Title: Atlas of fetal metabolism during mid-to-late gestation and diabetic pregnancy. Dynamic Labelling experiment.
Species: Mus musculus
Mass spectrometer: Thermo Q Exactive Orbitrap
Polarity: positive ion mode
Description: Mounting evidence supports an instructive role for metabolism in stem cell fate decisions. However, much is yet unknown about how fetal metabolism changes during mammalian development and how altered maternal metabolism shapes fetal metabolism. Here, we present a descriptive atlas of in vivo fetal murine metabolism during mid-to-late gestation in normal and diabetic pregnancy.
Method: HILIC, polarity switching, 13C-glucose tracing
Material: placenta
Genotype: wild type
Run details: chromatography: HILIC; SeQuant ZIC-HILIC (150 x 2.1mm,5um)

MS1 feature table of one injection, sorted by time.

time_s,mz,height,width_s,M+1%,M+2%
1070,244.133,2.8e3,54,-,-
1074,360.863,1.4e4,365,-,-
1077,460.822,9.5e3,217,-,-
1077,444.846,8.9e3,224,-,-
1077,131.162,3.8e3,78,-,-
1077,146.117,3.7e3,109,-,-
1077,440.874,3.2e3,34,-,-
1077,375.188,2.9e3,92,-,-
1077,279.101,2.8e3,23,-,-
1080,213.094,2.7e4,24,-,-
1080,300.884,5.1e3,124,-,-
1080,379.873,4.4e3,41,-,-
1080,124.097,3.4e3,37,-,-
1080,446.167,3.2e3,24,-,-
1080,154.053,2.6e3,24,-,-
1084,212.074,5.7e3,66,-,-
1084,220.925,4.8e3,204,-,-
1084,344.891,3.9e3,24,-,-
1084,396.915,3.8e3,30,-,-
1084,262.143,3.6e3,88,-,-
1084,88.022,3.4e3,27,-,-
1084,157.988,3.3e3,40,-,-
1084,280.263,3.3e3,41,-,-
1084,116.107,3.1e3,51,-,-
1084,162.907,3.1e3,37,-,-
1087,212.081,1.4e4,77,-,-
1087,382.876,5.0e3,315,-,-
1087,376.837,3.2e3,87,-,-
1087,155.118,3.1e3,40,-,-
1087,163.116,3.0e3,57,-,-
1090,112.076,6.9e3,40,-,-
1094,99.044,3.5e3,53,-,-
1094,158.165,3.0e3,20,-,-
1097,95.061,1.0e5,20,-,-
1100,184.889,9.5e3,104,-,-
1100,482.802,3.8e3,54,-,-
1104,88.076,9.6e4,30,-,-
1104,126.055,4.7e3,53,-,-
1107,146.081,5.2e3,425,-,-
1107,135.076,3.9e3,40,-,-
1107,79.025,3.8e3,80,-,-
1107,137.025,3.7e3,77,-,-
1107,129.091,3.2e3,76,-,-
1110,362.897,1.5e4,313,-,-
1113,278.902,5.6e3,324,-,-
1113,127.050,4.9e3,408,-,-
1113,388.851,3.9e3,33,-,-
1113,93.070,3.8e3,253,-,-
1117,375.188,3.1e3,33,-,-
1117,199.096,3.1e3,66,-,-
1117,240.122,3.1e3,23,-,-
1120,112.116,5.5e3,185,-,-
1120,314.178,4.9e3,296,-,-
1120,116.107,3.4e3,30,-,-
1120,81.045,2.9e3,40,-,-
1124,422.863,1.6e4,362,-,-
1124,112.076,6.6e3,23,-,-
1124,440.837,4.3e3,43,-,-
1124,126.103,3.2e3,73,-,-
1127,95.061,1.1e5,20,-,-
1127,88.076,9.5e4,23,-,-
1127,126.054,4.3e3,30,-,-
1127,171.120,3.4e3,119,-,-
1127,542.814,3.3e3,107,-,-
1127,262.143,3.2e3,79,-,-
1127,120.056,2.7e3,23,-,-
1130,140.959,5.1e3,254,-,-
1130,240.170,3.9e3,53,-,-
1133,188.128,4.4e3,267,-,-
1133,173.156,4.3e3,60,-,-
1133,203.107,3.6e3,43,-,-
1133,476.837,3.2e3,30,-,-
1133,263.082,2.9e3,23,-,-
1133,353.933,2.9e3,23,-,-
1136,95.061,1.1e5,17,-,-
1136,375.903,1.3e4,327,-,-
1136,117.102,1.0e4,106,-,-
1136,206.089,4.3e3,274,-,-
1136,313.982,3.9e3,20,-,-
1136,195.138,3.8e3,135,-,-
1136,233.168,3.5e3,33,-,-
1136,317.933,2.6e3,30,-,-
1140,185.153,3.5e3,137,-,-
1143,112.076,6.9e3,23,-,-
1143,171.101,3.9e3,79,-,-
1143,153.066,3.5e3,30,-,-
1146,119.040,4.6e4,141,-,-
1146,232.165,1.9e4,66,-,-
1146,143.070,3.1e3,53,-,-
1150,109.101,4.8e4,59,-,-
1150,202.068,1.6e4,381,-,-
1150,124.097,3.3e3,36,-,-
1150,141.066,3.2e3,50,-,-
1150,194.137,3.2e3,36,-,-
1153,95.061,1.1e5,46,-,-
1153,120.048,5.4e3,352,-,-
1153,189.172,4.9e3,63,-,-
1153,140.070,4.1e3,228,-,-
1153,113.109,3.8e3,56,-,-
1153,200.938,3.8e3,194,-,-
1153,308.217,3.7e3,17,-,-
1153,126.055,3.7e3,33,-,-
1153,156.002,3.4e3,20,-,-
1153,567.979,2.5e3,36,-,-
1156,439.840,5.7e3,358,-,-
1156,224.127,3.9e3,76,-,-
1156,534.840,3.5e3,43,-,-
1156,152.107,3.2e3,30,-,-
1156,204.123,2.8e3,17,-,-
1160,202.933,4.6e3,40,-,-
1160,332.185,4.2e3,13,-,-
1160,139.123,3.2e3,33,-,-
1160,117.960,3.2e3,17,-,-
1160,163.116,2.6e3,50,-,-
1163,88.076,9.4e4,30,-,-
1163,283.282,3.5e3,26,-,-
1163,376.837,3.3e3,30,-,-
1163,99.044,3.2e3,23,-,-
1163,368.894,3.2e3,50,-,-
1166,212.074,6.1e3,30,-,-
1166,78.956,3.4e3,30,-,-
1173,378.874,1.9e4,379,21,-
1173,278.915,7.9e3,358,-,-
1173,544.804,4.3e3,39,-,-
1173,156.138,3.6e3,142,-,-
1173,353.933,3.6e3,20,-,-
1173,238.179,3.5e3,42,-,-
1176,438.840,2.1e4,347,-,-
1176,212.127,5.1e3,133,-,-
1176,340.915,4.5e3,207,-,-
1176,218.936,4.4e3,276,-,-
1176,116.107,3.7e3,46,-,-
1180,344.887,5.6e3,217,-,-
1180,138.091,3.4e3,39,-,-
1180,278.202,3.1e3,39,-,-
1180,186.185,2.9e3,30,-,-
1183,236.081,6.6e3,153,-,-
1183,159.076,3.9e3,56,-,-
1183,277.179,3.4e3,16,-,-
1183,264.159,2.9e3,23,-,-
1183,378.886,2.5e3,16,-,-
1186,212.063,5.2e3,16,-,-
1186,200.164,3.2e3,36,-,-
1186,300.884,3.0e3,30,-,-
1186,172.169,2.9e3,20,-,-
1189,88.076,9.4e4,20,-,-
1189,94.065,4.8e3,283,-,-
1189,354.917,4.6e3,102,-,-
1189,322.905,4.4e3,46,-,-
1189,209.060,3.8e3,40,-,-
1189,169.097,3.6e3,23,-,-
1189,165.091,3.4e3,40,-,-
1193,418.892,5.1e3,310,-,-
1193,774.775,3.8e3,69,-,-
1196,183.138,3.8e3,224,-,-
1196,298.959,3.8e3,122,-,-
1196,136.087,3.2e3,33,-,-
1202,95.061,1.1e5,23,-,-
1202,88.076,9.5e4,36,-,-
1202,137.025,3.9e3,46,-,-
1202,280.263,3.9e3,23,-,-
1202,222.963,3.4e3,39,-,-
1202,154.053,3.1e3,23,-,-
1206,89.071,3.9e3,263,-,-
1206,313.983,3.7e3,33,-,-
1206,173.017,3.5e3,33,-,-
1206,542.814,3.4e3,125,-,-
1209,169.133,4.2e3,177,-,-
1209,368.894,3.7e3,40,-,-
1209,152.070,3.5e3,33,-,-
1209,215.016,2.9e3,49,-,-
1212,374.902,8.7e4,340,-,-
1212,109.101,4.5e4,60,-,-
1212,375.936,2.1e4,312,-,-
1212,410.017,4.9e3,50,-,-
1212,447.159,3.9e3,46,-,-
1212,116.107,3.9e3,13,-,-
1212,786.781,3.6e3,43,-,-
1212,332.184,3.5e3,46,-,-
1212,283.282,3.4e3,33,-,-
1215,199.997,5.4e3,286,-,-
1215,438.883,4.2e3,145,-,-
1215,275.923,3.8e3,30,-,-
1215,294.918,3.6e3,26,-,-
1219,416.871,1.0e4,267,-,-
1219,356.891,5.8e3,317,-,-
1219,379.899,4.8e3,112,-,-
1219,140.070,3.9e3,30,-,-
1222,157.988,4.6e3,69,-,-
1222,97.040,4.1e3,46,-,-
1222,299.956,4.0e3,95,-,-
1222,313.933,3.9e3,37,-,-
1222,135.076,3.6e3,50,-,-
1222,117.960,3.4e3,59,-,-
1222,300.884,3.4e3,76,-,-
1222,163.116,3.3e3,30,-,-
1222,291.169,3.3e3,20,-,-
1226,236.072,3.7e4,364,-,-
1226,376.899,9.3e3,320,-,-
1226,362.022,4.2e3,50,-,-
